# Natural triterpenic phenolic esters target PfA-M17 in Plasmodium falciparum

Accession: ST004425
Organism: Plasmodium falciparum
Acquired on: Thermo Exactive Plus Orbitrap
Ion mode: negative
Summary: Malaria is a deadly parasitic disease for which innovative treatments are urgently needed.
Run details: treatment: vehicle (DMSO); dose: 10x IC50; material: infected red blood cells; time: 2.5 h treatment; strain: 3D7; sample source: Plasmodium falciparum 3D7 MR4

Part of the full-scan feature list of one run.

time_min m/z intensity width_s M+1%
7.65 272.088 9.8e5 5 12
7.66 204.091 8.1e5 17 -
7.67 326.064 8.1e5 5 11
7.69 319.043 5.3e5 5 9
7.70 268.982 1.3e6 5 3
7.70 228.964 5.3e5 4 5
7.71 343.019 1.2e6 4 8
7.71 206.982 1.2e6 4 3
7.71 172.009 1.1e6 5 -
7.72 146.045 1.1e6 2 -
7.74 87.045 4.0e6 4 -
7.74 96.969 3.1e6 4 -
7.76 87.045 3.8e6 5 -
7.76 96.969 3.3e6 11 -
7.77 229.011 1.9e6 6 6
7.78 89.024 3.2e6 2 -
7.81 184.001 4.0e6 5 3
7.81 290.087 6.9e5 8 15
7.82 125.001 1.9e6 5 3
7.83 87.045 3.7e6 2 -
7.86 90.027 1.6e6 2 -
7.87 87.045 3.6e6 4 -
7.87 126.998 7.0e5 7 4
7.88 125.001 1.8e6 5 -
7.89 96.969 2.1e6 3 -
7.90 87.045 3.3e6 4 -
7.90 233.077 1.2e6 5 8
7.92 260.153 3.0e6 18 -
7.92 203.067 6.6e5 5 7
7.93 157.025 2.6e6 5 6
7.94 87.045 4.3e6 3 -
8.00 197.807 2.7e6 5 3
8.00 195.810 2.0e6 5 2
8.01 164.011 4.0e6 2 -
8.01 141.016 3.4e6 2 -
8.01 155.001 2.5e6 13 3
8.01 132.946 1.8e6 32 -
8.01 289.032 1.1e6 7 7
8.01 204.091 1.0e6 20 9
8.01 184.001 8.4e5 6 4
8.01 194.946 7.8e5 7 -
8.01 122.975 6.4e5 12 -
8.02 229.011 1.9e6 13 5
8.03 129.038 4.5e6 5 2
8.03 126.019 3.2e6 5 5
8.04 166.008 1.7e6 5 6
8.04 119.035 7.0e5 108 -
8.04 180.006 4.8e5 5 -
8.04 110.985 4.6e6 2 -
8.04 134.894 1.3e6 29 -
8.06 240.027 7.8e5 4 6
8.07 211.001 1.4e6 8 8
8.07 246.977 1.1e6 8 5
8.07 370.009 7.8e5 8 -
8.08 334.033 2.6e6 7 12
8.08 290.043 4.3e5 6 9
8.11 208.962 9.4e5 8 -
8.12 146.961 2.4e6 9 1
8.12 222.977 1.6e6 6 -
8.12 168.943 1.2e6 10 -
8.12 192.988 6.6e5 9 -
8.12 154.992 6.2e5 9 -
8.13 287.051 1.6e6 5 11
8.18 103.040 2.0e6 4 -
8.19 259.022 2.5e6 16 7
8.19 265.168 6.4e5 55 -
8.20 286.152 4.9e5 52 -
8.22 216.092 2.7e6 45 -
8.22 267.065 1.7e6 13 8
8.22 171.006 1.1e6 14 4
8.22 321.231 6.8e5 36 -
8.22 252.173 4.5e5 53 -
8.23 218.089 1.8e6 23 9
8.23 322.044 8.6e5 7 9
8.23 284.155 7.2e5 55 14
8.25 89.024 3.9e6 3 -
8.27 249.054 7.3e5 6 8
8.30 154.928 1.1e6 18 -
8.30 94.925 9.0e5 24 -
8.31 89.024 3.7e6 2 -
8.31 103.040 2.5e6 12 -
8.34 116.972 1.6e6 19 -
8.35 184.001 8.6e5 4 -
8.35 283.069 8.4e5 2 -
8.36 203.082 6.9e5 2 -
8.38 89.024 4.0e6 6 -
8.38 229.011 5.9e5 24 -
8.39 116.972 1.6e6 5 -
8.39 92.928 1.4e6 55 -
8.39 283.069 1.2e6 4 11
8.39 94.925 9.2e5 31 -
8.39 265.049 5.7e5 5 8
8.43 203.082 4.4e6 6 12
8.43 184.001 1.4e6 9 3
8.43 239.059 1.1e6 6 12
8.44 114.895 8.6e5 2 -
8.45 116.893 1.3e6 2 -
8.48 89.024 3.5e6 4 -
8.49 116.893 2.0e6 4 -
8.49 114.895 1.5e6 5 -
